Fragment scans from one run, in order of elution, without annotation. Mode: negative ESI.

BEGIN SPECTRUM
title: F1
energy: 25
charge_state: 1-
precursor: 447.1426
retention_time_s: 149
99.9245;517,
100.9250;181,
115.9198;478,
116.9196;208,
116.9279;198,
170.8058;152,
174.9551;1000,
242.9440;391,
402.1451;366
END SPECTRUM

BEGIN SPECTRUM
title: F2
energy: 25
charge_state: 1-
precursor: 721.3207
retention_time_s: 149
100.9318;104,
115.9198;1000,
158.9745;783,
171.0702;95,
226.9219;284,
250.8386;93,
301.2141;179,
545.5092;98,
589.1499;93,
692.4988;89
END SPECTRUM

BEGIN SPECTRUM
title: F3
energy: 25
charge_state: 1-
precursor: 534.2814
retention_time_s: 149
117.9285;82,
269.2483;995,
301.2303;108,
466.2942;1000,
472.5357;74
END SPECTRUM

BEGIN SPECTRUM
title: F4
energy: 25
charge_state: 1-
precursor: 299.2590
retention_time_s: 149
116.0712;72,
239.0417;158,
299.2586;1000
END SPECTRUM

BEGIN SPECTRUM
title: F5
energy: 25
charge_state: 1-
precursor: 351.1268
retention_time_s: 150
88.0393;39,
99.9247;353,
100.9319;28,
115.9199;178,
116.9276;364,
218.8832;19,
301.2165;30,
307.1371;28,
347.0975;25,
351.1268;1000
END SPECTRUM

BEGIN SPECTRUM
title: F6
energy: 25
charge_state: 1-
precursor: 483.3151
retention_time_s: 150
158.9741;24,
301.2307;24,
415.1974;28,
483.3151;1000
END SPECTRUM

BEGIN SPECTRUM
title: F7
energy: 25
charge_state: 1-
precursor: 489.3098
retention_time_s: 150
208.0446;47,
228.0571;81,
228.0789;52,
241.0969;77,
243.1136;212,
281.2485;70,
283.1107;280,
295.2611;71,
342.2441;116,
489.3121;1000
END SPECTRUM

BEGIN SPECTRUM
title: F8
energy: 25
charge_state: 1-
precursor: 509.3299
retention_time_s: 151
283.2640;427,
284.2675;1000,
304.9138;31,
509.3339;888
END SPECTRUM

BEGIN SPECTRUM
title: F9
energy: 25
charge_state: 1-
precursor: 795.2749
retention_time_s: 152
115.9194;1000,
140.8996;206,
158.9745;434,
197.2365;183,
301.2211;623
END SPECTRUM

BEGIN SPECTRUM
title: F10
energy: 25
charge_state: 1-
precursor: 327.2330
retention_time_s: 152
75.0077;554,
82.8972;418,
174.9554;407,
283.2443;1000,
309.1382;436
END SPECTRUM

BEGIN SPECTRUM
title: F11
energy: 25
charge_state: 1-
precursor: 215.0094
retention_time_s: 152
214.9595;7,
215.0093;1000,
215.0483;7,
215.0573;6,
215.1279;9
END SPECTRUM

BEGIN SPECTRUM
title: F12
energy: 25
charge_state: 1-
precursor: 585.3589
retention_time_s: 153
94.9401;793,
97.0532;863,
112.8448;883,
328.2542;847,
475.3656;948,
499.0305;1000
END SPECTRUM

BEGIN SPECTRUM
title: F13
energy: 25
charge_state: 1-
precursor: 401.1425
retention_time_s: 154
99.9247;1000,
100.9324;70,
115.9197;609,
116.9275;490,
235.0050;35,
253.0164;74,
266.0251;47,
383.1323;79,
397.1131;108,
401.1429;754
END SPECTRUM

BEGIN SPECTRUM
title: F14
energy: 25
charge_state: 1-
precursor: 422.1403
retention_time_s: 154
99.9247;791,
115.9196;1000,
116.9273;167,
120.8962;70,
144.9222;336,
288.1226;64,
291.9138;59,
301.2249;133,
377.1416;659
END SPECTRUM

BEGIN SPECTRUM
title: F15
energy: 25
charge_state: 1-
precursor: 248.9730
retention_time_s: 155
112.9848;39,
154.9729;9,
248.9730;1000
END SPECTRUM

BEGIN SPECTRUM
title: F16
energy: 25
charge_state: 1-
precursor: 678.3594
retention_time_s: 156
99.9248;380,
112.9846;700,
115.9200;391,
116.9273;137,
216.8227;109,
301.2296;139,
316.1993;123,
377.1433;1000,
401.1439;490,
464.7300;132
END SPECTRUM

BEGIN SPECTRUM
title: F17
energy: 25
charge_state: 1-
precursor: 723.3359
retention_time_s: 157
100.9327;73,
115.9196;1000,
116.9275;32,
158.9746;861,
226.9916;47,
301.2189;35
END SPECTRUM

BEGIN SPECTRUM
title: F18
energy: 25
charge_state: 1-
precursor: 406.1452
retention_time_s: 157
99.9249;382,
115.9197;100,
116.9275;179,
327.7972;66,
338.2701;1000,
344.1446;102,
360.1383;77,
362.1569;120,
376.1341;219,
406.1447;207
END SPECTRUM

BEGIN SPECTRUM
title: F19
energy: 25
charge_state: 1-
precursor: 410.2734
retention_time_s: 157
144.9095;43,
148.0428;447,
227.1581;98,
227.1801;48,
258.7968;40,
301.2311;79,
318.2812;103,
362.2700;192,
410.2766;1000
END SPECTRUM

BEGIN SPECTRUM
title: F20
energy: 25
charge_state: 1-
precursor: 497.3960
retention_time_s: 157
170.1176;1000,
280.2646;294,
301.2037;294,
301.2390;265,
460.8892;194
END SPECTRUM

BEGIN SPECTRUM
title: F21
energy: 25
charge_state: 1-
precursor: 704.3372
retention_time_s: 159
112.9846;1000,
180.9722;101
END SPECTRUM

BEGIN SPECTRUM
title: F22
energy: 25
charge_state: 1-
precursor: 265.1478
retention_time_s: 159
96.9588;62,
265.1476;1000
END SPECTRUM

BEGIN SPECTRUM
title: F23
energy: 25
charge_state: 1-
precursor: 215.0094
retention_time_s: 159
214.9595;8,
215.0093;1000,
215.1276;10
END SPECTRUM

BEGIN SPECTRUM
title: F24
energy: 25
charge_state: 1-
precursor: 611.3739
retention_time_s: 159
88.0028;336,
100.9325;143,
115.9196;1000,
158.9745;788,
218.8163;89,
230.9287;89,
277.1210;104,
279.1194;152,
301.2180;179,
365.3128;98
END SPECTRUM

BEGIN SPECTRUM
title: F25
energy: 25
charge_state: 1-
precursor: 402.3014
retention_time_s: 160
99.9248;120,
100.9251;20,
114.0914;34,
115.9198;35,
116.0707;614,
116.9272;40,
201.2069;20,
230.0362;23,
301.2306;22,
402.3012;1000
END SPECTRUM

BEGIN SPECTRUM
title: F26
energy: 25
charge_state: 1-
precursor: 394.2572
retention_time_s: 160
88.0393;159,
301.2303;37,
326.2699;1000,
394.2571;92
END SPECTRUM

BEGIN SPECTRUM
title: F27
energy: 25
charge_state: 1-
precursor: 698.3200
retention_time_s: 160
146.9604;230,
174.9553;1000,
301.2211;43
END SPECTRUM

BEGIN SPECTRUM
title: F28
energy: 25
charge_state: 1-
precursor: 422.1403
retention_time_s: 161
99.9247;852,
100.9323;97,
115.9197;1000,
116.9277;142,
143.9326;49,
144.9223;343,
226.7702;151,
301.2248;108,
377.1428;678,
391.1266;60
END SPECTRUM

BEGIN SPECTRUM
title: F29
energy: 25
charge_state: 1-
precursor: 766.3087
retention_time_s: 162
146.9594;56,
174.9553;1000,
212.1460;35,
227.2459;72,
227.2687;57,
242.9428;84,
301.2206;58,
303.2316;106,
311.2126;35,
360.1797;33
END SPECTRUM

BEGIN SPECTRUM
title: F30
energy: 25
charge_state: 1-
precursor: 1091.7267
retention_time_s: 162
283.2642;369,
508.3408;1000,
568.3625;73
END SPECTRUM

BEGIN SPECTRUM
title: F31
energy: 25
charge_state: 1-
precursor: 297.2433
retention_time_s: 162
297.1104;10,
297.1731;9,
297.1792;14,
297.2434;1000
END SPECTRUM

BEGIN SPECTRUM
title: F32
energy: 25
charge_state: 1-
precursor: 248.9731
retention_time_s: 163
248.9731;1000,
249.0356;11,
249.1497;11
END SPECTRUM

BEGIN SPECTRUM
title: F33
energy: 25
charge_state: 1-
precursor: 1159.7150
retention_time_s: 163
112.9846;1000,
226.7900;35,
283.2638;64,
301.2180;31,
508.3405;202
END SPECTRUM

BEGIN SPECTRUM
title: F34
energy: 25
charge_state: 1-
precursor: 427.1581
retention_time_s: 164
99.9247;882,
100.9325;84,
115.9197;1000,
116.9275;384,
164.0711;183,
165.0745;76,
239.0017;67,
409.1470;106,
423.1277;114,
427.1588;698
END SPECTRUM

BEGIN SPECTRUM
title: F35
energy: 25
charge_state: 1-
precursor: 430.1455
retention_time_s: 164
99.9245;372,
100.9247;280,
101.9229;236,
110.9396;117,
115.9197;1000,
116.9277;468,
301.2003;251,
301.2435;297,
369.7383;116,
412.1472;110
END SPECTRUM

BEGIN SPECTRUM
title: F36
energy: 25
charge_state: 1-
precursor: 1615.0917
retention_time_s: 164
224.0685;32,
283.2643;372,
284.2674;123,
508.3409;1000,
509.3450;468,
568.3628;110,
569.3691;52
END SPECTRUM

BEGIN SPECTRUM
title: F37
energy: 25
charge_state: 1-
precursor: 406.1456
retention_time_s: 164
99.9249;178,
110.9446;134,
182.0488;132,
301.2276;202,
325.8614;122,
338.2707;1000
END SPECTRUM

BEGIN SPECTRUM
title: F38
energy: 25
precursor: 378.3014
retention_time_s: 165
99.9247;80,
116.0707;419,
334.3117;33,
378.3014;1000
END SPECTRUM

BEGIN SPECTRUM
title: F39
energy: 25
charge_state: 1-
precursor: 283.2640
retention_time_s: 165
221.1895;581,
227.1872;1000,
239.2003;361,
265.1797;566
END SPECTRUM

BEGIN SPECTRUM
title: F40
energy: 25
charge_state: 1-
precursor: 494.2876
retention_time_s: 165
164.0714;186,
269.2478;55,
301.2257;45,
426.3013;1000
END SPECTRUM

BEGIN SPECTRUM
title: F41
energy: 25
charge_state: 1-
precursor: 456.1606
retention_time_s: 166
99.9247;1000,
115.9200;310,
116.9276;253,
216.2225;75,
284.0985;68,
287.9449;68,
301.2188;207,
337.8043;77,
376.1476;94,
456.1653;82
END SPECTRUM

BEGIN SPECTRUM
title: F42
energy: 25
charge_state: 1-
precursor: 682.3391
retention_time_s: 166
99.9240;61,
100.9323;81,
110.9469;63,
115.9197;950,
129.9120;51,
130.9825;91,
158.9751;1000,
173.2140;58,
224.2045;52,
259.7864;50
END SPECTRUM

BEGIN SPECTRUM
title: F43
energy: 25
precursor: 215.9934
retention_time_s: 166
144.0080;18,
215.9931;1000
END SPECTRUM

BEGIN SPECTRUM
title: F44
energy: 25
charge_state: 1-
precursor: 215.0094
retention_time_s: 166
214.9598;8,
215.0093;1000,
215.1269;9
END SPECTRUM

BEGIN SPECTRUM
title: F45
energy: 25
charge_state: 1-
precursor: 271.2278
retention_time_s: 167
225.2220;112,
271.2277;1000
END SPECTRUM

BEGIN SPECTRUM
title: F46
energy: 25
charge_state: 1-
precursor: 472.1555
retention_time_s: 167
99.9246;813,
100.9325;110,
115.9197;1000,
116.9276;136,
144.9226;300,
227.0480;89,
382.1699;66,
426.3016;146,
427.1586;338,
428.1787;136
END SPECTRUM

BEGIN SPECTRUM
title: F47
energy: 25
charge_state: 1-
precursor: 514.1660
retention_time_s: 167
99.9247;1000,
100.9323;132,
115.9196;903,
116.9275;346,
144.9221;160,
175.9406;201,
240.9812;357,
272.9710;838,
322.0510;276,
514.1703;263
END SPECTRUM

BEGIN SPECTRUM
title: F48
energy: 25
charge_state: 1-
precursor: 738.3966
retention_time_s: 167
99.9247;1000,
115.9197;470,
116.9275;261,
215.0096;164,
374.1355;161,
406.1237;128,
410.1558;936,
411.1635;151,
424.1338;223,
738.3962;772
END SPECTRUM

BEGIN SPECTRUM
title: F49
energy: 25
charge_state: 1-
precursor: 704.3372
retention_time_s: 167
99.9247;36,
112.9846;1000,
115.9201;31,
180.9725;95,
377.1407;83,
427.1584;56,
508.3416;38
END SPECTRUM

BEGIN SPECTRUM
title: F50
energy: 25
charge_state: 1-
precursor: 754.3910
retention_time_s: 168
99.9247;439,
100.9323;40,
115.9197;451,
116.9275;180,
239.0016;46,
409.1482;131,
423.1268;101,
427.1582;1000
END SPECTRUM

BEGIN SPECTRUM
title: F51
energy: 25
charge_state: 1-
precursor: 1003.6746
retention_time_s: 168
196.0376;62,
283.2641;752,
480.3094;1000
END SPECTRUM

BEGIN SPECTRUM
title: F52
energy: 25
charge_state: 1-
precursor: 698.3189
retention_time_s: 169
146.9603;214,
174.9555;1000
END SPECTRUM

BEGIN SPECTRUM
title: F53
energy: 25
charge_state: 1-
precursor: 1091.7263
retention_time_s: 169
283.2641;364,
508.3408;1000,
568.3625;72
END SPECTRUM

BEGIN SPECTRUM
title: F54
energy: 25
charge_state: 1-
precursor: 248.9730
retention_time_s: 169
112.9849;8,
248.9729;1000
END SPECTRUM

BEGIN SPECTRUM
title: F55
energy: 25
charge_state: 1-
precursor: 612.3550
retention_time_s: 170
152.9952;64,
196.0376;102,
226.7630;132,
268.0596;135,
283.2657;813,
327.2328;268,
480.3091;1000,
522.3214;86,
552.3105;245,
612.3535;746
END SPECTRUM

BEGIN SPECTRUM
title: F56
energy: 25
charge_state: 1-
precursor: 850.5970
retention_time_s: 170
83.8707;59,
149.1620;61,
155.1329;54,
224.0684;81,
283.2680;727,
327.2332;910,
478.1969;69,
508.3403;1000,
633.4964;61,
790.5362;63
END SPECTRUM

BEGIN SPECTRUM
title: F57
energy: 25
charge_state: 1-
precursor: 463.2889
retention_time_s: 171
96.9589;38,
99.9249;19,
112.9849;15,
164.9807;12,
283.2631;43,
301.2052;15,
301.2361;13,
357.6543;12,
463.2880;1000
END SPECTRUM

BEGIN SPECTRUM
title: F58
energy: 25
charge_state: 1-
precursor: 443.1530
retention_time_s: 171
99.9246;624,
113.0233;56,
115.9197;1000,
116.9276;627,
301.2162;67,
331.1538;57,
375.1425;183,
407.1303;110,
411.1624;264,
425.1440;222
END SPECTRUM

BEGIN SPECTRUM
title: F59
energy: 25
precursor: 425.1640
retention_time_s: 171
97.9303;914,
98.9377;108,
113.9252;1000,
114.9329;419,
140.9191;50,
140.9484;48,
168.0536;50,
407.1524;94,
421.1298;83,
425.1639;779
END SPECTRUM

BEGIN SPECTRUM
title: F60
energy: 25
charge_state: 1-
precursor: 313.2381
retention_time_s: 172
75.0076;1000,
157.9905;55,
255.2337;307,
301.2098;61,
313.2358;800
END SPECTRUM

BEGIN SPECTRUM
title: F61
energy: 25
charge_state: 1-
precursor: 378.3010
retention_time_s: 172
99.9244;33,
116.0707;391,
301.2307;34,
334.3109;35,
378.3015;1000
END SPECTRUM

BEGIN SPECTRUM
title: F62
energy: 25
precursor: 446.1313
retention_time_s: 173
99.9246;47,
110.9426;36,
115.9198;56,
116.9277;73,
118.8987;1000,
134.8943;59,
150.8888;63,
301.2208;62,
410.1539;58,
446.1328;208
END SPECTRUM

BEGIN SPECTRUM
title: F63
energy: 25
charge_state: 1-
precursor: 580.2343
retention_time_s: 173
78.9579;147,
141.9597;168,
152.9950;305,
196.8941;140,
283.2638;116,
437.2682;117,
536.2460;127,
544.2138;254,
562.2247;223,
580.2354;1000
END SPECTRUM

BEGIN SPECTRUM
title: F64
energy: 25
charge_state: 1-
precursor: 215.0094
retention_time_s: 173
214.9602;9,
215.0094;1000,
215.1284;11
END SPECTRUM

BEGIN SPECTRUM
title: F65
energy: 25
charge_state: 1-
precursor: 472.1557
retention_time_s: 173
99.9247;833,
100.9326;110,
115.9197;1000,
116.9277;99,
144.9228;283,
301.2346;63,
409.1451;42,
423.1276;47,
427.1584;248
END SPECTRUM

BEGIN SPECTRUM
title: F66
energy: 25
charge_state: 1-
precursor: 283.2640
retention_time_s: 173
265.1811;8,
283.2657;1000
END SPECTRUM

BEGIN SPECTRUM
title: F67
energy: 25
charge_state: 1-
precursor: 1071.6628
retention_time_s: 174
196.0371;36,
283.2642;413,
480.3096;1000,
548.2960;148
END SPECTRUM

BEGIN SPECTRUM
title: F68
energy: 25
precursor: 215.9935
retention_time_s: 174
144.0086;20,
215.9933;1000
END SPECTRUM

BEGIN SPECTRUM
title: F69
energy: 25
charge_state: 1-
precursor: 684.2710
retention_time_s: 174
97.9348;43,
112.9845;121,
196.0367;82,
264.0244;48,
283.2650;463,
301.2130;42,
480.3096;1000,
529.2276;50,
548.2956;158,
624.3076;105
END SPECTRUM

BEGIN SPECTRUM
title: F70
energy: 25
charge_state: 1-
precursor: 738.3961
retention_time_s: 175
99.9248;1000,
115.9197;452,
116.9275;211,
374.1341;180,
392.1440;130,
406.1222;183,
410.1560;923,
411.1630;167,
424.1352;253,
738.3957;717
END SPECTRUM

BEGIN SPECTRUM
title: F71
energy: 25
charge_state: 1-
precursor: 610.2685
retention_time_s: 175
196.0372;82,
255.2331;92,
256.2360;96,
279.9908;91,
298.0008;400,
301.2313;76,
403.1945;95,
447.1835;83,
518.2526;71,
564.2616;1000
END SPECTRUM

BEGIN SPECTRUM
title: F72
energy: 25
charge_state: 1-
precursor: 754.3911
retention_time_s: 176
99.9247;398,
100.9327;35,
115.9197;437,
116.9276;166,
239.0007;42,
409.1475;103,
423.1277;107,
427.1582;1000,
441.1366;32
END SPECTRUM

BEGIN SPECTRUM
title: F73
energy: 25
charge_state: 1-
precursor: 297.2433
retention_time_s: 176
251.2379;98,
297.2434;1000
END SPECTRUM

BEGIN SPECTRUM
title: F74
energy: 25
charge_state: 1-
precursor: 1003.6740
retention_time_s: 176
196.0376;59,
283.2642;710,
480.3095;1000
END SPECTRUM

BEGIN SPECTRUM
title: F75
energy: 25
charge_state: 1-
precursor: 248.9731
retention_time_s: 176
112.9845;8,
248.9730;1000
END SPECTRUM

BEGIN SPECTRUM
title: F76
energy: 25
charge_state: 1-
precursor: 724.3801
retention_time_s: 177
196.0379;59,
283.2643;834,
480.3100;1000,
480.3903;30,
533.9683;30
END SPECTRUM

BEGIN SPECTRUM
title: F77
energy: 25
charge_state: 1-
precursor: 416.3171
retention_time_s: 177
128.1071;21,
130.0864;647,
416.3173;1000
END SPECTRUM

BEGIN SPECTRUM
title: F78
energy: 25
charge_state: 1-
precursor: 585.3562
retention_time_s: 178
102.9407;403,
145.9102;493,
227.7641;1000,
277.1220;900
END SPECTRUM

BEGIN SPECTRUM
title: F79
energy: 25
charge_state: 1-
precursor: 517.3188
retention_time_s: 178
113.0233;212,
117.0356;76,
157.0300;48,
187.0416;81,
201.0564;86,
255.2323;380,
397.2768;169,
427.2875;161,
457.2978;256,
517.3191;1000
END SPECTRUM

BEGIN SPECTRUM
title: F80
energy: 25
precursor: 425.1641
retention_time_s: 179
97.9302;986,
98.9384;176,
113.9252;1000,
114.9332;417,
117.8912;91,
144.1436;89,
360.8242;98,
421.1330;137,
425.1648;707
END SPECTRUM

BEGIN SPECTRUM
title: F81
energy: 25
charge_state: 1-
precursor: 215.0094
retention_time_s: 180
214.9601;8,
215.0093;1000,
215.1273;11
END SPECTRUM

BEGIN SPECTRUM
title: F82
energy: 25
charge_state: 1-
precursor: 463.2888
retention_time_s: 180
96.9586;57,
148.0431;29,
197.2249;16,
301.2041;15,
301.2384;17,
449.2952;13,
463.2879;1000
END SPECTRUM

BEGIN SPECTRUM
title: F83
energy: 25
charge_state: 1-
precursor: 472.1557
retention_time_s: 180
99.9247;800,
115.9195;1000,
144.9230;377,
168.0455;269,
171.1085;248,
174.8462;236,
215.9198;414,
233.9302;388,
301.2151;812,
427.1612;333
END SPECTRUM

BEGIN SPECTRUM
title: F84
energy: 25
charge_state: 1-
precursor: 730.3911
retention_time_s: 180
99.9247;600,
115.9197;469,
116.9277;219,
144.9015;50,
301.2364;148,
403.1585;1000,
409.1515;72,
417.1364;71,
423.1284;80,
427.1584;766
END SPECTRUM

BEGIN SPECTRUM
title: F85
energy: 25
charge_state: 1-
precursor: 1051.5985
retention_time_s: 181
196.0375;45,
227.7467;53,
227.7683;54,
245.1723;35,
283.2636;535,
301.2297;58,
416.7991;35,
480.3096;1000,
548.2943;47,
983.6108;121
END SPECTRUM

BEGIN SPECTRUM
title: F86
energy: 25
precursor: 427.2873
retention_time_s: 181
99.9247;887,
100.9326;116,
113.9253;95,
115.9197;1000,
116.9275;408,
239.0012;76,
255.2327;322,
409.1475;112,
423.1267;115,
427.2895;641
END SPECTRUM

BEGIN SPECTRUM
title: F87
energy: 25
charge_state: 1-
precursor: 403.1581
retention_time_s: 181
99.9247;735,
100.9325;86,
115.9197;429,
116.9275;411,
235.0068;49,
253.0166;89,
266.0253;54,
385.1477;111,
399.1273;102,
403.1583;1000
END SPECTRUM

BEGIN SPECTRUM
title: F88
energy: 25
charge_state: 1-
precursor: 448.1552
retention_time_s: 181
99.9246;875,
100.9324;107,
115.9196;1000,
116.9274;111,
144.9226;417,
255.2313;46,
301.2282;88,
403.1585;506,
404.1782;195,
412.2832;51
END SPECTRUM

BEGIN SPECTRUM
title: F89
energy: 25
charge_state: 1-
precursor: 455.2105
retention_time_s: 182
99.9248;298,
100.9247;81,
100.9318;69,
115.9197;851,
116.9275;566,
117.9349;166,
118.9357;55,
172.9541;1000,
229.7887;41,
387.2775;221
END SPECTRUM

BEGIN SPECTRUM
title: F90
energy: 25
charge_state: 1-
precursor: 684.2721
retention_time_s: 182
112.9847;111,
196.0379;62,
283.2642;395,
301.2138;63,
480.3094;1000,
502.2941;31,
548.2926;218
END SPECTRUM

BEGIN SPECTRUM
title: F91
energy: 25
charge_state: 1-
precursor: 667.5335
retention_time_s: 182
255.2327;1000,
256.2360;42,
667.5338;357
END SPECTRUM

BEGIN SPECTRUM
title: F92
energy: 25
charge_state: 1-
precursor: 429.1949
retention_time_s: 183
99.9247;44,
100.9325;78,
115.9197;1000,
116.9275;61,
172.9540;156,
429.1978;132
END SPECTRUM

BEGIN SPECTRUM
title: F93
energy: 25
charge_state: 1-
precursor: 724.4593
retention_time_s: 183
99.9247;173,
157.9667;82,
255.2326;300,
358.1821;53,
396.1971;39,
412.1899;47,
414.2102;44,
480.3087;32,
651.4307;174,
724.4585;1000
END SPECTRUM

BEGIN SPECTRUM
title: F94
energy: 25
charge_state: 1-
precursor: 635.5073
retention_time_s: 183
158.8729;9,
255.2327;273,
256.2353;13,
281.2490;14,
301.2131;9,
379.2659;17,
635.5075;1000
END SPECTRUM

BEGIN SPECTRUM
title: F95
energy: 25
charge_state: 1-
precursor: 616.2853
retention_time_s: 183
196.0376;70,
283.2642;466,
480.3094;1000,
548.2915;217
END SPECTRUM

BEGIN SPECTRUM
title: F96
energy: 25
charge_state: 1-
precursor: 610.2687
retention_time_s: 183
196.0375;92,
223.9631;48,
255.2330;48,
279.9904;96,
298.0006;341,
301.2356;49,
403.1941;64,
447.1812;60,
518.2565;76,
564.2615;1000
END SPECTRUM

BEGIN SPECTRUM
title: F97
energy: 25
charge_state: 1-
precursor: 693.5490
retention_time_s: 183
255.2325;126,
281.2482;1000,
282.2513;44,
693.5485;129
END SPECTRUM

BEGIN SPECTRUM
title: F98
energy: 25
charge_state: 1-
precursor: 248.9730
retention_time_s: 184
112.9846;65,
180.9115;10,
248.9729;1000
END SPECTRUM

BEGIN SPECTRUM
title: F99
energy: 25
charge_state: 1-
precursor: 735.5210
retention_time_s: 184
255.2327;1000,
256.2362;37,
667.5336;845,
735.5212;31
END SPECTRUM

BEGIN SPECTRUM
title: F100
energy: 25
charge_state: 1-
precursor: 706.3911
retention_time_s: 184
99.9247;231,
115.9196;160,
116.9275;121,
253.0167;64,
266.0246;38,
385.1475;73,
399.1265;59,
403.1581;1000,
417.1375;83
END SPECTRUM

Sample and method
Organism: Mus musculus
Acquired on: Thermo Q Exactive Plus Orbitrap
Preparation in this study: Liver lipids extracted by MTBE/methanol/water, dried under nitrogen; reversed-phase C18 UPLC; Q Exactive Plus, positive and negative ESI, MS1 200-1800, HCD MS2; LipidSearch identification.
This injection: method: negative mode, reversed phase C18; genotype: wild type; material: liver; time: 3 h NAC; treatment: 24 h fasting then N-acetylcysteine
Project: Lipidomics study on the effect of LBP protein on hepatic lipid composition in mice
